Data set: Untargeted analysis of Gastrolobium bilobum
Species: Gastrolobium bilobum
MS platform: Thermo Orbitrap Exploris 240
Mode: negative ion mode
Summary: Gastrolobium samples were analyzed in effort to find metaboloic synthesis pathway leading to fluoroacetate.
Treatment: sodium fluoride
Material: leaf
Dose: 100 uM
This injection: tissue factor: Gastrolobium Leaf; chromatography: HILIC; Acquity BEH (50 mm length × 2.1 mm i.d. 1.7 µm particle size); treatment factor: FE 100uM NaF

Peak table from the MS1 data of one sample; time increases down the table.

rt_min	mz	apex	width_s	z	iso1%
0.96	129.9364	1.8e5	23	-	-
0.96	349.0777	1.5e5	4	-	-
0.96	340.9214	9.5e4	6	-	-
0.96	387.0763	7.7e4	2	-	-
0.97	281.0513	1.2e5	3	-	-
0.97	315.8845	5.8e4	3	-	-
0.97	289.9241	5.1e4	1	-	-
0.97	183.9865	6.5e4	2	-	-
0.97	226.0124	6.4e4	3	-	-
0.97	337.0786	6.0e4	2	-	-
0.97	190.8425	5.9e4	2	-	-
0.97	353.1090	2.2e5	8	-	-
0.98	191.0561	1.2e5	4	-	-
0.98	371.0044	5.8e4	1	-	-
0.98	63.5042	7.1e4	1	-	-
0.98	335.9418	5.5e4	2	-	-
0.98	307.9347	1.3e5	3	-	-
0.98	113.9894	6.6e4	3	-	-
0.98	367.0881	6.0e4	2	-	-
0.98	136.8629	5.6e4	2	-	-
0.99	365.0725	2.3e5	2	-	-
0.99	381.0310	8.2e4	2	-	-
0.99	288.9497	7.1e4	1	-	-
0.99	345.9635	6.6e4	3	-	-
0.99	193.0240	5.9e4	1	-	-
0.99	369.0072	6.6e4	2	-	-
0.99	303.0810	1.5e5	2	-	-
0.99	389.1816	1.0e5	2	-	-
0.99	221.0854	6.9e4	5	-	-
1.00	414.1018	2.0e5	2	-	-
1.00	430.0753	8.8e4	1	-	-
1.00	281.0991	3.1e5	2	-	-
1.00	120.0316	1.8e5	1	-	-
1.00	231.9240	1.0e5	2	-	-
1.00	254.0293	3.5e5	2	-	-
1.00	286.0907	1.9e5	3	-	-
1.00	68.0016	1.1e5	4	-	-
1.00	56.7494	1.1e5	2	-	-
1.00	257.0229	9.0e4	2	-	-
1.00	394.1247	8.4e4	1	-	-
1.00	386.0571	8.2e4	1	-	-
1.01	352.0887	1.7e5	2	-	-
1.01	369.0076	1.4e5	3	-	-
1.01	337.0777	7.9e4	1	-	-
1.01	191.0143	1.1e5	1	-	-
1.01	368.0443	1.2e5	1	-	-
1.01	332.9493	1.0e5	2	-	-
1.02	393.1234	3.1e5	2	-	-
1.02	413.1122	1.7e5	4	-	-
1.02	226.9774	1.6e5	4	-	-
1.02	132.9917	1.0e5	2	-	-
1.02	193.0237	8.2e4	1	-	-
1.02	356.0128	2.4e5	6	-	-
1.02	227.0588	2.2e5	2	-	-
1.02	337.0190	1.3e5	4	-	-
1.02	405.0062	1.1e5	3	-	-
1.03	381.0311	2.3e5	4	-	-
1.03	257.0233	1.7e5	2	-	-
1.03	399.9353	1.1e5	4	-	-
1.03	113.9911	1.1e5	2	-	-
1.03	231.9392	9.6e4	3	-	-
1.03	367.0881	1.2e5	2	-	-
1.03	308.9555	2.3e5	4	-	-
1.03	259.0071	3.0e5	6	-	-
1.03	418.9555	2.2e5	3	-	-
1.03	63.5043	1.2e5	3	-	-
1.03	156.9754	1.2e5	2	-	-
1.03	242.0001	1.1e5	1	-	-
1.04	331.9478	5.9e5	5	-	-
1.04	307.9344	1.2e5	1	-	-
1.04	116.9285	3.1e5	4	-	-
1.04	90.9998	3.0e5	3	-	-
1.04	415.0131	2.9e5	4	-	-
1.04	189.0041	2.0e5	4	-	-
1.04	68.0016	1.6e5	1	-	-
1.04	257.9870	1.4e5	5	-	-
1.04	313.9374	1.0e5	1	-	-
1.04	428.0316	1.5e5	2	-	-
1.04	425.0029	2.5e5	2	-	-
1.05	166.9962	6.2e5	4	-	-
1.05	80.9169	4.8e5	4	-	-
1.05	430.9871	2.4e5	4	-	-
1.05	78.9178	2.1e5	3	-	-
1.05	503.1957	1.9e5	3	-	-
1.05	291.9467	1.8e5	4	-	-
1.05	226.7610	1.3e5	2	-	-
1.05	56.7494	9.6e4	2	-	-
1.05	182.9702	3.4e5	6	-	-
1.05	117.0194	2.0e5	4	-	-
1.05	669.1308	2.0e5	4	-	-
1.05	387.0761	1.6e5	2	-	-
1.05	383.0041	1.5e5	2	-	-
1.05	324.9583	1.4e5	4	-	-
1.05	86.0328	1.2e5	1	-	-
1.05	222.7648	6.3e5	3	-	-
1.05	309.0463	3.7e5	4	-	-
1.05	290.9545	2.6e5	3	-	-
1.05	424.1082	2.5e5	4	-	-
1.05	517.2108	2.2e5	2	-	-
1.05	405.0943	2.2e5	3	-	-
1.05	308.9842	2.1e5	6	-	-
1.05	428.9495	1.4e5	2	-	-
1.05	180.8129	3.1e5	2	-	-
1.05	435.9584	2.8e5	5	-	-
1.05	245.0070	2.3e5	3	-	-
1.05	448.9608	1.9e5	4	-	-
1.05	224.7628	5.6e5	4	-	-
1.05	83.0138	4.5e5	5	-	-
1.05	256.9706	4.0e5	5	-	-
1.05	272.9245	2.9e5	3	-	-
1.05	554.9965	2.0e5	3	-	-
1.05	288.9566	1.9e5	2	-	-
1.05	197.0067	1.7e5	5	-	-
1.05	93.0206	1.6e5	5	-	-
1.05	401.9478	1.6e5	5	-	-
1.05	113.9907	1.3e5	2	-	-
1.05	332.9491	1.2e5	1	-	-
1.06	100.0121	6.2e5	7	-	-
1.06	78.9191	5.5e5	3	-	-
1.06	80.9156	2.1e5	4	-	-
1.06	386.0568	1.5e5	4	-	-
1.06	275.0409	1.3e5	1	-	-
1.06	130.0227	4.8e5	6	-	-
1.06	176.8173	3.3e5	5	-	-
1.06	272.0260	2.8e5	3	-	-
1.06	220.7667	2.6e5	3	-	-
1.06	56.7495	9.4e4	1	-	-
1.06	477.1038	4.7e5	3	-	-
1.06	178.8152	4.6e5	5	-	-
1.06	239.0295	3.3e5	6	-	-
1.06	280.0311	1.7e5	4	-	-
1.06	426.9517	1.6e5	3	-	-
1.06	63.5043	1.4e5	1	-	-
1.06	101.0130	1.3e5	3	-	-
1.07	250.0027	3.1e5	3	-	-
1.07	175.0611	5.8e5	6	-	-
1.07	174.0169	3.8e5	4	-	-
1.07	321.0463	1.6e5	1	-	-
1.07	325.1845	1.1e5	1	-	-
1.07	101.0244	4.2e5	3	-	-
1.07	410.0212	3.3e5	2	-	-
1.07	150.0561	2.3e5	3	-	-
1.07	115.0037	2.2e5	6	-	-
1.07	353.1091	2.2e5	2	-	-
1.07	221.0189	2.0e5	6	-	-
1.07	339.1046	1.7e5	4	-	-
1.07	73.0295	4.0e5	6	-	-
1.07	194.0459	2.2e5	2	-	-
1.07	478.1072	1.5e5	2	-	-
1.07	68.0016	1.2e5	3	-	-
1.08	307.0172	1.7e5	7	-	-
1.08	291.0357	1.6e5	1	-	-
1.08	350.0334	1.4e5	2	-	-
1.08	348.0431	1.2e5	2	-	-
1.08	112.0121	3.1e5	6	-	-
1.08	368.0621	2.7e5	1	-	-
1.08	393.0312	1.6e5	1	-	-
1.08	86.7572	7.1e4	1	-	-
1.09	275.0408	3.0e5	2	-	-
1.09	382.0627	3.6e5	2	-	-
1.09	93.0206	1.8e5	5	-	-
1.09	176.0281	1.6e5	1	-	-
1.09	66.0098	1.3e5	3	-	-
1.09	357.0050	3.9e5	3	-	-
1.09	322.1143	2.9e5	3	-	-
1.09	336.9990	2.5e5	4	-	-
1.09	163.0248	1.9e5	9	-	-
1.09	348.0149	8.8e4	1	-	-
1.09	204.0854	8.3e4	4	-	-
1.09	319.0672	7.0e4	3	-	-
1.10	177.0405	1.6e5	3	-	-
1.10	86.0328	1.1e5	2	-	-
1.10	311.1685	7.4e4	2	-	-
1.10	375.0156	2.2e5	2	-	-
1.10	227.0555	1.2e5	2	-	-
1.10	146.0176	5.2e4	2	-	-
1.10	131.0235	5.0e4	1	-	-
1.10	236.0413	2.8e5	3	-	-
1.10	127.0037	1.0e5	1	-	-
1.11	93.0079	5.2e5	22	-	-
1.11	211.0936	1.2e5	2	-	-
1.11	59.0140	6.8e4	1	-	-
1.11	206.1033	6.1e4	2	-	-
1.11	190.0357	4.2e5	4	-	-
1.11	83.0138	2.8e5	2	-	-
1.11	102.0196	7.9e4	5	-	-
1.11	99.0045	5.7e4	1	-	-
1.11	223.0459	1.9e5	2	-	-
1.11	294.0281	7.0e4	2	-	-
1.11	228.9864	5.6e4	1	-	-
1.11	184.0747	5.3e4	2	-	-
1.12	263.0407	2.7e5	2	-	-
1.12	190.8425	4.9e4	1	-	-
1.12	551.2710	1.1e5	2	-	-
1.12	193.0237	5.0e4	1	-	-
1.12	281.0514	3.9e5	2	-	-
1.13	191.0562	6.7e4	2	-	-
1.13	337.0777	1.1e5	2	-	-
1.13	161.0821	7.6e4	4	-	-
1.13	365.0676	7.0e4	1	-	-
